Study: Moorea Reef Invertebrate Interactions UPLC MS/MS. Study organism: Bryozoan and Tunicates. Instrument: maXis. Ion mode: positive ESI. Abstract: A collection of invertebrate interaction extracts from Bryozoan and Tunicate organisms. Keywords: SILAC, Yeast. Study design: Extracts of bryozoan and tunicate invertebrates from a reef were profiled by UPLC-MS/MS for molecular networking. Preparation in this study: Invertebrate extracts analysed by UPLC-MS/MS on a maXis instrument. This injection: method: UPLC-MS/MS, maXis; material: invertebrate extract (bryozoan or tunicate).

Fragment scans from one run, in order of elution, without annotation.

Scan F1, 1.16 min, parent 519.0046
232.964:33, 276.969:32, 388.891:23, 395.995:35, 399.382:35, 404.898:27, 407.825:49, 415.290:26, 424.468:37, 430.880:28, 432.844:45, 442.970:36, 443.824:25, 451.506:37, 455.847:33, 456.828:29, 457.853:31, 480.474:35, 494.309:29, 498.496:91, 501.214:32, 507.498:100

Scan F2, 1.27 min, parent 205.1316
97.969:35, 103.966:39, 115.048:56, 118.065:40, 120.950:46, 121.123:14, 122.969:31, 124.975:45, 130.071:35, 133.972:50, 138.963:82, 140.965:53, 143.966:33, 146.979:51, 153.921:11, 155.061:45, 156.969:46, 161.957:44, 174.983:46, 184.970:100, 184.989:18

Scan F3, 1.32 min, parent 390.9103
116.010:53, 149.034:100, 226.025:48, 231.969:34, 265.142:44, 270.860:34, 280.942:53, 299.147:41, 312.907:59, 322.371:32, 329.188:36, 329.326:44, 336.880:35, 345.133:39, 345.188:43, 354.877:43, 355.935:35, 368.873:37, 368.899:45, 370.873:41, 374.876:45, 389.047:38

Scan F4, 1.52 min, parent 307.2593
165.098:58, 173.029:48, 194.903:38, 202.954:35, 204.911:49, 208.931:52, 216.958:40, 217.944:46, 223.883:46, 234.950:44, 239.887:43, 248.942:37, 250.916:58, 260.894:47, 260.916:52, 263.898:100, 266.949:46, 269.921:50, 272.882:39, 273.955:40, 275.934:37, 278.936:65

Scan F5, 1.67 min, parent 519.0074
357.412:22, 358.300:36, 376.178:42, 377.460:29, 395.328:26, 395.479:36, 397.921:24, 406.813:24, 418.433:26, 422.810:34, 424.906:34, 442.491:100, 443.003:26, 443.485:24, 451.499:24, 473.329:26, 480.475:27, 489.497:27, 498.497:60, 499.248:25, 499.479:35, 507.476:28

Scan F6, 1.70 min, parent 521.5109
355.898:40, 377.982:46, 392.875:40, 424.478:83, 426.836:31, 428.815:38, 430.856:67, 442.489:47, 451.497:55, 452.016:55, 452.494:41, 457.824:29, 472.801:31, 481.490:41, 488.490:39, 489.506:37, 498.494:100, 506.801:32, 507.511:37, 508.002:31, 508.499:32, 516.482:43

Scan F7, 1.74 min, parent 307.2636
158.929:32, 173.024:46, 180.943:38, 202.954:43, 211.888:39, 219.871:42, 220.961:36, 224.899:61, 227.895:63, 228.874:33, 229.064:34, 230.928:35, 234.952:48, 238.884:38, 244.947:34, 245.888:50, 246.862:36, 252.965:35, 256.913:40, 260.967:40, 263.907:100, 274.918:52

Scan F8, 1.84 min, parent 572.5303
131.003:100, 149.009:50, 153.010:48, 154.940:32, 297.934:44, 333.247:38, 339.224:48, 348.897:53, 359.867:53, 362.832:57, 399.366:33, 419.842:33, 424.472:34, 424.980:50, 452.024:50, 480.474:57, 480.766:33, 492.498:40, 499.763:34, 518.826:27, 534.794:28, 563.258:37

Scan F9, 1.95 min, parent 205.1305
115.001:46, 120.952:100, 138.964:91, 139.963:41, 141.045:14, 142.987:61, 144.970:40, 152.948:51, 156.978:88, 166.969:37, 174.979:25, 175.047:13, 179.086:20, 182.977:35, 184.938:41, 185.033:51, 187.931:49, 188.976:60, 192.137:31, 196.936:42, 199.936:41

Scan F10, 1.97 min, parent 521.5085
59.926:52, 95.006:56, 225.042:65, 312.971:63, 329.973:59, 330.388:62, 334.948:92, 339.103:45, 368.965:48, 369.397:100, 388.883:72, 389.817:55, 395.484:48, 412.736:45, 412.773:58, 413.343:54, 424.460:46, 428.839:70, 435.073:46, 445.376:72, 446.830:54, 475.131:51

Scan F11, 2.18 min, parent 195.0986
97.993:32, 100.991:22, 116.940:23, 120.948:23, 124.112:23, 134.944:25, 136.096:19, 136.977:25, 138.950:26, 140.963:29, 142.129:29, 152.951:83, 153.015:25, 156.961:43, 158.970:27, 162.976:19, 164.981:18, 165.009:25, 168.975:19, 174.970:100, 175.969:22, 190.912:18

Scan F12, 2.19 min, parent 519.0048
78.020:41, 155.002:29, 292.847:39, 339.679:26, 375.893:46, 386.330:30, 386.471:41, 395.488:100, 412.845:34, 424.464:39, 433.477:26, 442.497:34, 448.795:32, 451.474:30, 451.974:34, 452.042:40, 453.815:34, 480.490:32, 498.489:79, 499.005:44, 507.495:60, 511.252:31

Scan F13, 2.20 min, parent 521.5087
366.855:25, 378.922:27, 395.983:36, 402.465:27, 402.704:34, 418.860:28, 422.512:26, 427.000:28, 433.498:44, 442.482:32, 442.987:38, 447.848:29, 451.482:57, 480.491:30, 484.870:27, 490.488:28, 498.498:100, 498.982:22, 501.206:22, 507.477:26, 507.506:28, 508.011:27

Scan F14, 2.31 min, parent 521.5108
309.892:29, 377.959:34, 390.678:33, 392.725:33, 395.479:35, 419.398:28, 424.479:47, 425.834:29, 436.796:33, 442.470:42, 444.957:39, 447.848:29, 451.509:30, 451.992:42, 458.816:35, 461.192:35, 462.042:33, 489.471:31, 498.484:65, 498.520:31, 507.498:100, 508.517:30

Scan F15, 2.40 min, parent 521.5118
363.867:34, 379.859:28, 401.109:32, 416.835:28, 425.509:29, 427.830:29, 437.029:30, 442.484:42, 451.490:58, 455.842:28, 457.496:28, 460.328:36, 460.491:33, 462.474:31, 465.910:30, 480.480:67, 498.486:57, 498.555:30, 499.503:51, 507.493:100, 507.530:33, 507.978:32

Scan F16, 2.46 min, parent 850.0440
107.967:48, 164.991:55, 551.812:20, 672.801:49, 675.755:16, 689.098:16, 705.072:49, 710.114:16, 711.286:8, 777.640:23, 803.402:37, 808.003:100, 809.429:24

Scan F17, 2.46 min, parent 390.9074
120.083:38, 139.075:44, 149.022:100, 292.908:45, 295.864:38, 297.210:41, 310.922:38, 327.156:34, 329.221:42, 329.951:34, 331.184:45, 334.904:42, 336.873:40, 336.898:37, 340.027:34, 349.890:38, 350.865:42, 352.383:36, 354.880:37, 355.916:32, 366.002:42, 370.869:38

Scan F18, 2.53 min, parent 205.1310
83.005:34, 97.960:48, 100.949:31, 106.967:43, 112.920:60, 120.952:48, 128.969:41, 138.036:49, 138.963:51, 138.981:16, 139.070:42, 139.963:42, 164.975:57, 166.956:59, 174.984:100, 177.932:20, 178.905:43, 191.072:6

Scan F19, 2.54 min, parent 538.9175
97.989:35, 321.907:46, 343.914:33, 359.882:35, 366.916:43, 375.141:52, 380.802:50, 387.198:41, 395.480:100, 410.858:37, 411.888:37, 412.922:32, 413.464:42, 424.964:37, 426.174:34, 428.850:76, 446.867:63, 451.486:33, 454.824:33, 488.494:38, 524.249:47, 528.237:36

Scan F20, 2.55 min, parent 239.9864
95.084:49, 113.056:32, 125.991:59, 134.940:42, 136.940:61, 137.019:41, 144.004:36, 152.951:46, 166.959:43, 168.951:37, 173.061:59, 173.147:71, 184.969:100, 185.975:60, 186.939:48, 193.935:77, 198.914:41, 198.978:41, 200.989:46, 201.926:40, 218.000:44, 233.067:30

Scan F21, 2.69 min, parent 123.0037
46.006:34, 100.055:11, 107.071:100, 108.078:28, 112.992:29, 120.961:32

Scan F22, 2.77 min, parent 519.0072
134.936:25, 327.225:31, 350.169:24, 386.858:29, 403.367:27, 405.246:24, 407.821:50, 424.466:40, 424.478:25, 424.894:26, 438.844:24, 442.497:28, 442.979:28, 449.267:25, 451.493:85, 453.802:30, 475.850:25, 480.474:30, 495.805:27, 498.491:67, 498.994:26, 507.493:100

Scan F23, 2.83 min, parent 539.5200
170.981:26, 359.373:23, 418.872:23, 442.991:23, 446.859:36, 446.947:25, 451.489:76, 451.978:33, 460.320:22, 460.508:27, 480.480:21, 480.982:20, 482.888:21, 498.490:100, 498.594:24, 498.990:24, 500.484:20, 502.555:20, 507.431:26, 507.498:40, 507.999:50, 518.998:20

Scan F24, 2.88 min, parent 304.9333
119.087:50, 136.946:51, 140.029:42, 151.006:42, 152.948:42, 171.122:55, 189.929:41, 198.995:43, 208.040:55, 211.060:78, 214.965:39, 239.912:53, 245.892:47, 246.878:47, 247.043:38, 249.001:38, 263.899:100, 281.916:39, 290.897:54, 292.925:44, 302.302:46, 302.856:49

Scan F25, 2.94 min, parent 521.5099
150.967:37, 272.036:43, 359.656:47, 395.482:100, 404.498:38, 405.859:49, 424.472:93, 428.843:43, 432.860:44, 439.702:39, 442.502:50, 442.985:70, 451.494:65, 454.493:36, 480.325:50, 480.476:66, 480.483:40, 480.561:36, 480.992:51, 498.489:40, 501.214:41, 507.503:85

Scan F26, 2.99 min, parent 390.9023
115.856:50, 121.040:40, 129.147:40, 149.021:100, 218.890:51, 230.928:63, 262.931:49, 281.196:60, 295.218:49, 303.102:42, 309.154:44, 325.149:42, 330.189:50, 330.883:45, 334.871:81, 336.876:53, 344.919:40, 354.893:40, 363.279:51, 365.181:46, 365.926:51, 388.277:66

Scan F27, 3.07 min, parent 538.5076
99.984:46, 229.088:42, 347.943:46, 371.839:43, 380.231:44, 395.480:38, 424.467:41, 433.493:43, 443.484:40, 446.863:41, 451.499:77, 464.010:37, 476.440:38, 480.481:98, 492.784:44, 498.491:100, 498.998:86, 507.504:66, 507.998:41, 508.502:38, 519.004:39, 520.820:42

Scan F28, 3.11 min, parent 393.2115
149.022:41, 194.895:21, 204.993:24, 230.928:15, 239.053:16, 255.973:21, 260.059:19, 281.866:24, 284.913:22, 284.960:13, 295.193:24, 304.964:18, 307.913:20, 311.101:15, 314.662:15, 329.156:23, 333.653:16, 339.884:19, 350.857:19, 356.880:33, 377.895:20, 393.213:100

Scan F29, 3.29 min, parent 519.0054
323.884:28, 372.906:34, 395.477:34, 404.475:38, 416.283:28, 422.903:30, 424.477:62, 424.969:27, 442.483:51, 442.990:25, 451.484:100, 451.981:30, 459.331:33, 463.359:30, 480.482:70, 480.979:31, 481.158:38, 489.509:35, 498.489:36, 498.559:28, 504.264:29, 507.508:79

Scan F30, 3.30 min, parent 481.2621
198.984:13, 271.970:37, 289.007:24, 300.928:47, 306.839:22, 338.890:32, 339.902:24, 340.195:18, 361.817:21, 370.876:27, 385.286:27, 387.233:27, 388.232:21, 391.857:34, 401.854:42, 420.828:29, 435.794:20, 437.249:21, 464.259:17, 467.827:27, 475.915:23, 481.263:100

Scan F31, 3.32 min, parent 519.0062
133.088:100, 330.391:34, 349.889:34, 350.865:40, 357.829:34, 370.842:36, 375.846:40, 395.472:66, 424.471:35, 425.841:34, 442.471:40, 451.492:63, 451.982:57, 460.909:43, 464.902:45, 480.483:64, 488.489:34, 498.489:43, 498.998:51, 499.812:37, 507.494:56, 508.009:89

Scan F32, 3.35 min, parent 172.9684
49.047:19, 102.967:24, 115.037:20, 116.931:19, 121.062:21, 129.962:26, 131.972:23, 132.904:17, 133.990:26, 134.942:33, 138.948:23, 138.963:44, 142.982:27, 143.036:21, 145.946:17, 148.020:21, 152.955:41, 154.955:24, 156.100:24, 156.962:100, 158.110:18, 170.958:19

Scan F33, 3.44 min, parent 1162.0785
52.065:2, 181.045:14, 223.996:7, 241.069:100, 241.111:13, 242.070:10, 245.075:11, 246.135:11, 316.924:5, 580.810:13, 829.613:13, 929.582:9, 944.004:22, 974.216:14, 992.679:10, 1006.961:11, 1016.514:10, 1028.586:5, 1037.049:11, 1043.727:8, 1058.552:13, 1115.972:13

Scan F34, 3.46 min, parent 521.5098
285.283:31, 301.919:23, 305.218:25, 361.930:26, 395.482:28, 395.991:30, 405.274:25, 422.846:47, 424.474:54, 424.971:26, 431.016:33, 442.486:81, 451.493:38, 460.495:49, 489.474:26, 489.809:34, 498.496:100, 499.004:28, 499.474:32, 500.501:24, 507.494:36, 507.579:23

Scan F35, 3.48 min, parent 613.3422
135.001:13, 238.113:15, 270.074:13, 349.845:17, 396.874:17, 408.870:10, 420.335:16, 428.917:13, 438.902:16, 439.193:12, 451.796:17, 453.768:13, 454.018:14, 467.861:10, 483.263:11, 494.822:12, 501.944:10, 512.916:11, 536.866:10, 566.774:9, 586.726:15, 613.341:100

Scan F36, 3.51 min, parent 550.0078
115.959:37, 380.861:51, 391.913:56, 393.158:50, 413.998:42, 421.902:44, 442.480:38, 443.477:65, 445.750:37, 454.849:47, 480.469:47, 482.320:49, 498.490:53, 499.799:39, 507.499:100, 507.996:50, 510.995:41, 518.998:44, 519.515:60, 526.503:72, 526.994:41, 535.139:38

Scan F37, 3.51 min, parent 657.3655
133.085:15, 301.156:13, 304.850:16, 326.136:14, 341.227:15, 396.280:14, 419.830:19, 439.753:16, 459.834:14, 468.249:15, 488.828:18, 498.817:24, 502.801:15, 511.238:16, 522.788:14, 558.768:13, 583.762:20, 592.730:13, 594.804:13, 616.833:14, 630.712:15, 657.361:100

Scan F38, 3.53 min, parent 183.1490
88.952:19, 97.959:42, 101.948:18, 104.965:19, 106.962:19, 111.965:21, 115.969:36, 120.976:20, 124.900:17, 124.978:22, 133.979:100, 134.041:26, 134.939:28, 134.975:23, 139.944:18, 139.960:19, 142.987:21, 156.970:17, 158.989:20, 172.953:17, 174.985:18, 176.904:22

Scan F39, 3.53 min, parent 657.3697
215.946:22, 216.206:12, 314.923:16, 344.908:16, 348.901:15, 356.108:13, 384.889:13, 392.862:20, 443.791:15, 449.373:18, 478.823:14, 486.803:17, 497.813:15, 526.743:18, 539.182:14, 540.818:14, 551.005:21, 556.312:15, 568.761:19, 595.421:18, 631.387:13, 657.362:100

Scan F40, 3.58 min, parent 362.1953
156.140:24, 171.091:26, 197.866:31, 209.049:26, 213.019:33, 236.899:24, 244.991:30, 251.850:29, 257.200:24, 262.993:24, 297.896:31, 301.208:28, 303.886:28, 304.885:28, 306.847:25, 314.874:32, 315.919:35, 330.880:30, 337.121:26, 338.924:24, 342.036:27, 362.193:100

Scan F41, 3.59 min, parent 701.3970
169.086:18, 342.033:21, 416.275:51, 438.686:23, 446.838:33, 471.911:51, 501.143:56, 518.418:100, 528.996:67, 531.052:67, 532.933:86, 551.761:72, 564.788:68, 568.813:49, 570.807:42, 571.078:68, 594.790:72, 618.930:65, 623.034:77, 638.770:32, 694.471:23, 699.423:40

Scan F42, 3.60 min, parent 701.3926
54.966:10, 163.024:3, 187.999:23, 199.175:19, 226.186:14, 361.129:18, 392.445:29, 410.843:30, 414.970:26, 447.861:26, 481.067:7, 502.284:19, 504.913:41, 588.202:29, 590.795:38, 596.742:20, 607.111:18, 611.595:15, 687.815:40, 701.387:100

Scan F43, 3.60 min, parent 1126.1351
113.030:8, 117.899:6, 125.922:8, 178.116:6, 205.096:5, 205.131:100, 205.190:5, 206.131:11, 207.104:15, 223.148:6, 248.243:4, 762.633:5, 840.685:6, 878.540:6, 901.199:10, 909.007:4, 935.712:4, 954.920:6, 959.011:4, 970.508:8, 1008.370:4, 1009.545:4

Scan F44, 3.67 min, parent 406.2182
144.085:21, 154.052:14, 180.972:13, 215.923:14, 225.105:13, 240.939:17, 266.157:13, 277.194:14, 296.250:12, 300.886:14, 301.366:19, 308.927:13, 310.915:15, 321.372:17, 339.132:18, 362.945:20, 367.896:12, 377.375:20, 377.993:13, 403.199:15, 403.710:15, 406.220:100

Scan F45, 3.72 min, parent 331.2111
130.998:22, 140.067:17, 141.019:26, 143.084:16, 157.962:32, 207.100:18, 210.878:21, 215.086:19, 222.943:26, 226.967:24, 227.171:17, 234.947:23, 249.950:32, 258.912:23, 260.890:23, 272.891:27, 281.889:18, 290.896:20, 292.942:17, 300.942:27, 329.181:18, 331.209:100

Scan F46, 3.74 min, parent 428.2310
102.069:87, 133.082:47, 166.097:86, 177.108:44, 227.186:50, 253.038:69, 298.157:56, 299.973:100, 302.873:57, 309.367:60, 330.004:74, 334.922:54, 342.256:46, 359.251:59, 367.270:51, 374.852:46, 382.982:66, 385.241:54, 386.842:64, 425.168:47, 425.213:53, 425.713:54

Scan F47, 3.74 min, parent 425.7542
132.073:62, 133.083:72, 175.028:75, 181.101:71, 220.934:72, 261.131:59, 268.938:87, 295.193:90, 300.904:59, 331.204:74, 332.227:61, 333.871:98, 337.201:75, 338.870:62, 341.236:100, 343.066:84, 343.184:59, 353.029:64, 359.233:77, 359.848:67, 367.861:62, 381.847:71

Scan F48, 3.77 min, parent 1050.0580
129.053:100, 130.062:25, 132.888:24, 132.904:20, 483.176:28, 483.876:6, 486.066:7, 524.841:8, 587.275:14, 749.697:23, 794.682:25, 845.460:10, 870.135:18, 880.663:13, 916.157:30, 943.989:37, 944.102:18, 968.569:13, 976.564:16, 1005.958:17, 1009.791:23, 1012.668:9

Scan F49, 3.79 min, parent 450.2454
144.073:23, 177.142:16, 186.073:20, 203.005:17, 287.916:22, 310.165:18, 318.899:22, 337.932:21, 359.252:19, 367.376:26, 372.895:18, 374.902:17, 391.196:16, 394.844:17, 395.211:17, 400.870:18, 402.357:25, 402.855:18, 405.715:17, 414.726:28, 447.736:21, 450.243:100

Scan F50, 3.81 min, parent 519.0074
159.059:19, 319.670:19, 350.981:17, 386.470:20, 395.480:100, 401.065:19, 404.478:22, 414.905:22, 424.480:28, 428.353:20, 442.478:26, 451.179:18, 451.494:50, 451.986:27, 480.478:26, 495.827:20, 498.499:58, 507.499:24, 507.978:24, 508.503:29, 516.292:19, 516.780:21

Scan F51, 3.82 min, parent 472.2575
102.067:34, 144.074:32, 159.082:24, 166.094:44, 177.113:25, 208.968:24, 210.117:30, 265.158:28, 277.913:23, 299.897:32, 320.966:23, 356.908:33, 373.867:24, 400.902:32, 414.266:29, 415.269:37, 424.148:43, 428.390:30, 429.020:24, 429.849:24, 469.747:28, 472.256:100

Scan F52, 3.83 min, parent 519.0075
92.128:33, 186.986:34, 340.885:40, 360.841:37, 386.975:37, 404.490:33, 404.994:48, 433.050:35, 433.497:40, 442.479:65, 442.993:45, 451.489:100, 458.211:33, 459.280:39, 480.482:54, 489.514:35, 491.263:32, 498.487:59, 498.985:35, 499.474:40, 502.493:33, 507.503:59

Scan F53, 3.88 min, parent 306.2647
107.111:38, 120.968:43, 127.033:33, 132.098:62, 146.115:41, 150.093:38, 172.932:36, 177.964:43, 185.035:45, 189.066:36, 195.078:42, 200.200:35, 209.057:41, 213.105:41, 213.877:46, 222.916:39, 224.887:41, 242.962:40, 244.228:100, 244.263:35, 246.884:42, 285.158:39

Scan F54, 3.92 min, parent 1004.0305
178.931:3, 324.288:28, 746.629:10, 791.781:20, 841.370:10, 877.673:21, 883.274:6, 883.552:32, 944.001:100, 944.983:21, 946.016:16, 946.138:9

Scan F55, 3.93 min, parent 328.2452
135.119:41, 140.918:33, 153.069:29, 168.928:40, 184.203:32, 194.906:40, 209.126:32, 220.925:34, 224.899:33, 227.885:35, 232.960:43, 236.119:31, 236.911:49, 237.776:32, 242.953:30, 264.896:33, 280.942:39, 282.130:31, 285.219:42, 289.230:48, 313.333:31, 328.247:100

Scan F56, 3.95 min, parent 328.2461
149.016:18, 170.960:20, 197.011:21, 198.908:18, 204.939:21, 225.033:19, 225.935:22, 239.090:20, 243.052:18, 254.917:25, 256.938:18, 257.136:24, 260.910:21, 261.923:20, 268.873:30, 274.901:18, 278.945:24, 283.907:21, 291.898:18, 294.905:28, 299.226:21, 328.243:100

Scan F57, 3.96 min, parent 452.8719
166.083:41, 190.074:32, 285.904:29, 305.027:29, 320.197:32, 330.767:33, 364.922:43, 370.127:38, 370.927:31, 371.919:40, 374.887:52, 395.915:32, 405.843:30, 406.813:27, 413.263:100, 414.856:38, 414.900:43, 421.959:46, 422.335:47, 427.838:30, 431.198:29, 451.204:34

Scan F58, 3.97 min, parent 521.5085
357.148:43, 387.476:57, 394.875:51, 423.865:51, 424.471:100, 426.827:46, 427.859:52, 433.479:46, 442.482:62, 444.490:47, 445.947:70, 451.488:63, 451.984:90, 476.787:55, 480.483:61, 498.489:85, 498.990:49, 502.274:43, 507.500:93, 507.989:51, 508.507:51, 515.726:58

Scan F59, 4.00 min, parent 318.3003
102.091:23, 130.996:28, 139.073:18, 189.077:32, 191.093:27, 194.909:25, 198.000:26, 225.081:27, 225.197:29, 227.057:17, 245.926:19, 253.855:29, 256.262:100, 257.267:41, 259.002:20, 260.887:23, 261.053:20, 278.902:26, 290.893:30, 300.294:21, 303.133:20, 307.885:29

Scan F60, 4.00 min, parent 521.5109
301.922:50, 340.878:47, 357.671:61, 361.257:74, 386.470:66, 395.472:58, 414.843:47, 433.978:50, 436.733:46, 437.361:49, 442.475:59, 442.986:72, 443.476:56, 450.832:52, 451.505:80, 452.916:48, 456.896:47, 480.477:48, 489.487:53, 498.496:86, 507.498:100, 510.010:51

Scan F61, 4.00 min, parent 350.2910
131.000:14, 132.101:25, 146.115:40, 176.133:15, 190.143:22, 201.175:16, 219.190:21, 220.934:17, 222.928:19, 225.014:17, 228.919:26, 238.159:17, 242.919:28, 244.225:100, 245.232:19, 246.233:18, 251.913:15, 260.910:20, 288.251:97, 297.968:23, 338.909:14, 350.291:25

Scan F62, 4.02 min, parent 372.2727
157.096:50, 162.099:32, 196.199:35, 209.077:40, 214.956:39, 216.900:57, 250.916:61, 253.950:40, 278.845:37, 288.902:35, 297.899:36, 298.916:32, 304.891:38, 306.979:47, 318.881:33, 320.855:37, 343.276:36, 346.864:38, 352.868:45, 355.882:54, 370.027:38, 372.273:100

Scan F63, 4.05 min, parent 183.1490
88.950:29, 106.963:40, 115.967:39, 116.929:40, 120.951:39, 124.974:74, 133.982:100, 134.980:41, 135.941:30, 138.948:31, 142.984:92, 150.935:32, 150.955:7, 152.951:32, 156.970:36, 171.971:30, 174.985:59, 178.907:19
